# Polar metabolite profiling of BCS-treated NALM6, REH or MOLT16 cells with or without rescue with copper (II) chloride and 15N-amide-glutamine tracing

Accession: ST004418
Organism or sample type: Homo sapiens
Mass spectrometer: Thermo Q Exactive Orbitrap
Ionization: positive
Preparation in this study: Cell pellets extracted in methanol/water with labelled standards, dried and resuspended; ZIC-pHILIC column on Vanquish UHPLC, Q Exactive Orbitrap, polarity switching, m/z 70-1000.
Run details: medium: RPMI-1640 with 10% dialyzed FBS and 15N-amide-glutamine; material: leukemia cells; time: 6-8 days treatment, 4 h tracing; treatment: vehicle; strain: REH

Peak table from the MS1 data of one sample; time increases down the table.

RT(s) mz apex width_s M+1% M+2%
437 236.998 7.7e4 9 - -
438 367.003 2.6e5 16 - -
438 214.032 2.4e5 16 - -
438 452.075 1.6e5 12 - -
438 297.068 1.6e5 15 - -
438 434.128 1.3e5 21 - -
438 121.040 1.0e5 12 - -
438 388.986 9.7e4 12 - -
438 373.123 9.6e4 12 - -
438 190.084 8.0e4 10 - -
438 241.082 7.9e4 12 - -
438 315.081 7.2e4 12 - -
440 289.102 2.9e5 13 - -
440 121.081 2.8e5 16 - -
440 271.092 2.7e5 18 - -
440 194.049 2.6e5 10 - -
440 258.060 2.2e5 12 - -
440 190.108 1.9e5 31 - -
440 307.112 1.6e5 12 - -
440 361.123 1.4e5 22 - -
440 199.072 1.3e5 18 - -
440 244.080 1.3e5 34 - -
440 325.063 1.2e5 13 - -
440 116.081 1.0e5 18 - -
440 211.054 1.0e5 10 - -
440 243.097 9.6e4 28 - -
440 359.253 8.2e4 21 - -
440 274.091 7.6e4 15 - -
440 163.050 6.9e4 28 - -
441 137.082 7.5e5 10 - -
441 127.050 6.8e5 13 - -
441 119.082 6.5e5 9 - -
441 202.071 6.1e5 16 - -
441 116.067 5.7e5 10 - -
441 116.075 5.3e5 15 - -
441 75.076 5.1e5 15 - -
441 303.081 4.7e5 13 - -
441 245.076 3.8e5 18 - -
441 110.071 3.7e5 10 - -
441 276.070 3.1e5 15 - -
441 433.107 3.0e5 13 - -
441 305.097 2.8e5 16 - -
441 187.108 2.7e5 13 - -
441 165.114 2.6e5 61 - -
441 318.080 2.5e5 13 - -
441 116.103 2.1e5 19 - -
441 116.076 2.1e5 15 - -
441 241.154 2.0e5 19 - -
441 124.078 2.0e5 4 - -
441 126.093 1.8e5 9 - -
441 99.092 1.7e5 15 - -
441 371.053 1.7e5 15 - -
441 415.097 1.5e5 16 - -
441 146.081 1.5e5 13 - -
441 217.118 1.2e5 24 - -
441 248.112 1.2e5 16 - -
441 302.086 1.2e5 58 - -
441 116.077 1.2e5 13 - -
441 347.107 1.1e5 30 - -
441 285.071 1.1e5 28 - -
441 309.064 1.1e5 22 - -
441 125.035 1.1e5 10 - -
441 140.118 1.1e5 27 - -
441 155.129 1.1e5 25 - -
441 319.112 1.1e5 21 - -
441 175.090 8.6e4 92 - -
441 636.038 8.3e4 6 - -
441 147.055 8.2e4 7 - -
441 228.232 8.1e4 42 - -
441 317.085 8.0e4 15 - -
441 179.082 8.0e4 15 - -
441 482.085 7.7e4 6 - -
441 124.064 6.9e4 12 - -
441 169.072 6.9e4 13 - -
441 205.191 6.8e4 34 - -
441 211.071 6.8e4 28 - -
443 306.081 5.9e5 12 18 -
443 538.005 3.5e5 13 - -
443 124.050 3.1e5 10 - -
443 184.061 3.1e5 37 - -
443 272.076 2.6e5 22 - -
443 328.062 1.6e5 12 - -
443 278.099 1.6e5 16 - -
443 228.050 1.4e5 27 - -
443 137.035 1.1e5 21 - -
443 183.077 7.8e4 40 - -
443 438.123 7.5e4 21 - -
443 160.024 7.0e4 15 - -
444 98.075 1.8e5 7 - -
444 316.065 1.6e5 12 - -
444 121.064 1.2e5 22 - -
444 120.045 1.1e5 45 - -
444 151.087 9.2e4 16 - -
444 151.050 9.0e4 15 - -
444 275.075 8.5e4 13 - -
444 391.097 8.3e4 18 - -
444 123.092 7.7e4 21 - -
444 244.093 7.6e4 19 - -
446 139.074 8.1e5 18 - -
446 124.123 3.1e5 15 - -
446 786.159 1.4e5 16 - -
446 189.124 1.1e5 18 - -
446 722.506 9.1e4 13 - -
446 435.218 7.4e4 24 - -
447 156.077 4.6e5 22 - -
447 155.093 3.8e5 62 - -
447 138.066 3.5e5 71 - -
447 165.077 3.0e5 18 - -
447 97.064 2.6e5 21 - -
447 76.039 2.0e5 9 - -
447 135.081 1.7e5 13 - -
447 124.079 1.5e5 27 - -
447 208.119 1.2e5 25 - -
447 154.990 1.1e5 52 - -
447 182.104 1.1e5 49 - -
447 233.113 6.8e4 22 - -
449 174.998 1.2e5 15 - -
449 109.076 1.1e5 33 - -
450 150.103 1.5e5 48 - -
450 155.034 1.2e5 22 - -
450 113.023 1.2e5 34 - -
450 147.092 1.1e5 22 - -
450 518.257 1.1e5 39 - -
450 499.067 1.0e5 15 - -
450 349.038 7.9e4 7 - -
452 321.128 7.3e5 6 - -
452 444.149 6.4e5 12 22 -
452 220.081 6.2e5 45 - -
452 206.102 4.9e5 18 - -
452 384.152 4.4e5 18 - -
452 122.072 4.3e5 58 - -
452 191.106 4.3e5 13 - -
452 319.064 2.9e5 30 - -
452 367.048 2.3e5 18 - -
452 209.044 1.8e5 31 - -
452 383.137 1.3e5 16 - -
452 219.135 1.2e5 46 - -
452 341.046 9.1e4 16 - -
452 177.114 8.3e4 37 - -
453 322.075 8.0e5 19 14 -
453 454.177 7.8e5 12 14 -
453 123.044 7.0e5 10 - -
453 123.079 7.0e5 6 - -
453 85.040 6.9e5 18 - -
453 187.072 6.4e5 22 - -
453 127.076 6.4e5 10 - -
453 156.074 5.3e5 9 - -
453 227.055 3.7e5 27 - -
453 119.049 3.6e5 10 - -
453 147.044 3.3e5 10 - -
453 197.045 3.0e5 18 - -
453 99.068 2.7e5 21 - -
453 289.072 2.3e5 21 - -
453 261.060 2.3e5 37 - -
453 169.061 2.1e5 16 - -
453 344.057 1.7e5 37 - -
453 144.096 1.7e5 13 - -
453 173.082 1.7e5 12 - -
453 96.068 1.6e5 9 - -
453 301.031 1.6e5 34 - -
453 95.060 1.6e5 86 - -
453 141.018 1.4e5 21 - -
453 118.065 1.4e5 16 - -
453 173.045 1.2e5 18 - -
453 390.119 1.2e5 28 - -
453 381.044 1.1e5 19 - -
453 143.034 1.1e5 30 - -
453 485.071 9.6e4 10 - -
453 149.045 8.9e4 15 - -
453 229.154 8.8e4 13 - -
453 389.030 8.7e4 30 - -
453 167.034 8.2e4 13 - -
455 220.094 7.3e5 18 12 -
455 183.029 1.7e5 9 - -
455 129.092 9.2e4 10 - -
455 215.103 7.4e4 9 - -
456 279.070 1.5e5 24 - -
456 113.035 9.8e4 33 - -
458 115.039 7.8e5 19 - -
458 308.133 6.9e5 25 - -
458 292.102 6.9e5 56 14 -
458 382.133 6.6e5 28 - -
458 153.066 2.8e5 18 - -
458 377.087 1.3e5 10 - -
458 326.083 9.6e4 12 - -
458 138.092 8.0e4 43 - -
458 663.452 7.3e4 9 - -
459 178.109 7.8e5 65 - -
459 124.082 5.9e5 13 - -
459 197.104 3.2e5 83 - -
459 161.082 3.1e5 58 - -
459 117.066 2.6e5 12 - -
459 84.056 1.6e5 34 - -
459 115.050 1.6e5 61 - -
459 167.129 1.3e5 56 - -
459 220.119 1.2e5 65 - -
459 152.118 9.3e4 31 - -
459 183.124 8.7e4 40 - -
459 184.108 7.4e4 33 - -
459 175.098 7.3e4 28 - -
461 87.092 8.8e5 9 - -
461 112.087 7.4e5 22 - -
461 88.076 6.5e5 87 - -
461 111.092 6.4e5 9 - -
461 153.114 6.0e5 9 - -
461 151.098 5.9e5 45 - -
461 138.103 4.1e5 55 - -
461 119.082 3.8e5 6 - -
461 97.076 3.6e5 7 - -
461 142.098 3.0e5 33 - -
461 130.098 3.0e5 10 - -
461 136.087 3.0e5 55 - -
461 87.055 2.5e5 19 - -
461 139.098 2.5e5 51 - -
461 102.066 2.2e5 10 - -
461 89.071 2.2e5 19 - -
461 181.109 2.1e5 58 - -
461 113.108 2.0e5 53 - -
461 115.087 1.9e5 9 - -
461 75.055 1.8e5 21 - -
461 99.092 1.5e5 7 - -
461 144.077 1.5e5 13 - -
461 150.076 1.5e5 25 - -
461 114.103 1.3e5 27 - -
461 144.113 1.1e5 30 - -
461 172.072 1.0e5 40 - -
461 194.140 8.8e4 16 - -
461 156.113 8.5e4 28 - -
461 72.044 8.1e4 19 - -
461 169.145 7.4e4 31 - -
461 146.093 6.9e4 13 - -
462 104.071 4.5e5 15 - -
462 201.051 2.3e5 31 - -
462 90.091 1.1e5 13 - -
462 309.136 7.9e4 25 - -
464 99.055 7.2e5 52 - -
464 202.109 4.1e5 70 - -
464 166.098 2.6e5 68 - -
464 149.095 1.6e5 30 - -
464 121.064 1.3e5 24 - -
464 109.063 8.4e4 7 - -
464 163.050 8.1e4 24 - -
465 167.093 7.0e5 87 - -
465 111.067 3.7e5 31 - -
465 112.051 3.3e5 40 - -
465 111.079 2.0e5 10 - -
465 286.054 1.3e5 24 - -
465 94.053 9.7e4 13 - -
468 124.099 1.4e5 24 - -
468 126.088 1.1e5 27 - -
468 176.106 8.3e4 48 - -
470 122.081 6.8e5 12 - -
470 160.133 4.3e5 21 - -
470 116.082 1.2e5 50 - -
470 100.039 1.1e5 40 - -
470 399.145 7.8e4 22 - -
470 301.052 7.7e4 22 - -
470 290.098 6.9e4 10 - -
471 145.100 6.8e5 6 - -
471 234.072 3.3e5 12 - -
471 145.061 1.1e5 7 - -
471 186.088 1.1e5 30 - -
471 100.051 1.0e5 16 - -
471 124.075 9.7e4 15 - -
471 147.077 8.7e4 10 - -
471 251.185 8.5e4 55 - -
473 284.069 6.9e5 13 - -
473 236.014 3.4e5 34 - -
473 309.064 1.1e5 18 - -
476 87.092 7.9e5 6 - -
476 124.091 7.9e5 7 - -
476 225.072 6.5e5 24 - -
476 104.071 6.3e5 6 - -
476 166.053 4.2e5 4 - -
476 89.035 3.5e5 12 - -
476 124.124 3.4e5 18 - -
476 327.102 2.8e5 33 - -
476 126.094 2.4e5 43 - -
476 170.093 1.8e5 13 - -
476 183.088 1.7e5 79 - -
476 124.096 1.2e5 28 - -
476 209.049 1.2e5 43 - -
476 364.097 1.1e5 12 - -
476 210.061 1.0e5 18 - -
476 329.004 6.9e4 19 - -
476 327.007 6.8e4 46 - -
477 292.113 1.6e5 15 - -
477 184.007 1.6e5 13 - -
477 120.056 1.2e5 46 - -
477 198.089 1.1e5 16 - -
477 171.088 8.8e4 31 - -
477 152.118 7.2e4 13 - -
479 147.029 8.5e5 12 - -
479 156.029 8.4e5 36 - -
479 307.065 7.9e5 16 16 -
479 173.092 5.5e5 24 - -
479 359.107 4.9e5 13 - -
479 304.065 4.3e5 21 - -
479 162.040 4.1e5 31 - -
479 246.000 3.8e5 28 - -
479 114.066 3.5e5 84 - -
479 289.054 3.1e5 18 - -
479 347.107 2.7e5 22 - -
479 317.096 2.7e5 34 - -
479 119.082 2.6e5 10 - -
479 246.060 2.4e5 19 - -
479 318.078 2.3e5 22 - -
479 290.086 2.1e5 18 - -
479 135.081 1.6e5 19 - -
479 146.081 1.4e5 19 - -
479 329.047 1.3e5 28 - -
479 329.096 1.2e5 18 - -
479 299.086 1.2e5 36 - -
479 385.127 1.2e5 12 - -
479 259.092 1.2e5 49 - -
479 98.068 1.2e5 24 - -
479 379.086 1.1e5 10 - -
479 387.122 1.1e5 7 - -
479 309.226 1.1e5 56 - -
479 212.056 1.1e5 30 - -
479 389.118 9.4e4 36 - -
479 426.123 9.4e4 16 - -
479 295.084 9.3e4 9 - -
479 222.061 9.2e4 19 - -
479 275.074 8.8e4 25 - -
479 189.196 8.3e4 25 - -
479 118.065 6.7e4 9 - -
479 231.061 6.7e4 18 - -
480 126.055 2.5e5 21 - -
480 444.379 1.8e5 110 - -
480 154.061 8.0e4 25 - -
480 238.092 7.8e4 9 - -
481 261.107 5.0e5 16 - -
481 351.042 2.3e5 13 - -
481 370.073 1.6e5 19 - -
481 164.101 1.2e5 48 - -
483 329.060 4.8e5 15 - -
483 348.091 3.6e5 21 - -
483 245.126 1.5e5 21 - -
483 457.303 1.3e5 22 - -
483 276.195 7.4e4 13 - -
486 145.099 2.9e5 6 - -
486 286.102 2.0e5 16 - -
486 811.132 1.4e5 10 - -
486 812.124 1.3e5 13 - -
486 150.086 1.1e5 24 - -
486 198.186 9.6e4 28 - -
486 256.263 9.4e4 24 - -
486 415.080 8.2e4 21 - -
487 124.092 7.3e5 6 - -
487 124.094 3.1e5 15 - -
487 72.068 2.6e5 47 - -
487 86.060 1.4e5 7 - -
489 85.076 7.2e5 10 - -
489 74.097 6.7e5 12 - -
489 225.072 5.3e5 6 - -
489 253.103 3.6e5 39 - -
489 100.112 3.3e5 12 - -
489 307.039 2.1e5 9 - -
489 274.091 1.9e5 40 - -
489 264.107 1.6e5 16 - -
489 422.031 1.5e5 9 - -
489 270.102 1.3e5 34 - -
489 128.144 1.3e5 27 - -
489 130.159 1.1e5 21 - -
490 232.081 8.8e5 22 9 -
490 245.076 5.2e5 19 - -
490 810.129 4.2e5 16 - -
490 230.065 3.9e5 12 - -
490 126.066 3.7e5 15 - -
490 154.098 3.6e5 61 - -
490 234.097 3.2e5 21 - -
490 252.107 3.0e5 22 - -
490 204.064 3.0e5 12 - -
490 168.077 2.7e5 21 - -
490 128.082 2.5e5 7 - -
490 169.109 2.2e5 15 - -
490 127.087 2.2e5 24 - -
490 375.082 2.2e5 12 - -
490 195.062 2.0e5 24 - -
490 142.061 1.9e5 13 - -
490 384.091 1.8e5 15 - -
490 158.093 1.8e5 9 - -
490 195.088 1.8e5 9 - -
490 440.942 1.8e5 7 - -
490 195.077 1.7e5 35 - -
490 247.128 1.7e5 19 - -
490 193.109 1.6e5 9 - -
490 140.071 1.5e5 16 - -
490 194.104 1.5e5 12 - -
490 171.040 1.4e5 55 - -
490 164.082 1.4e5 13 - -
490 141.077 1.4e5 16 - -
490 154.061 1.4e5 9 - -
490 164.067 1.3e5 53 - -
490 291.118 1.3e5 31 - -
490 304.113 1.3e5 37 - -
490 237.108 1.2e5 10 - -
490 150.128 1.2e5 41 - -
490 209.003 1.1e5 18 - -
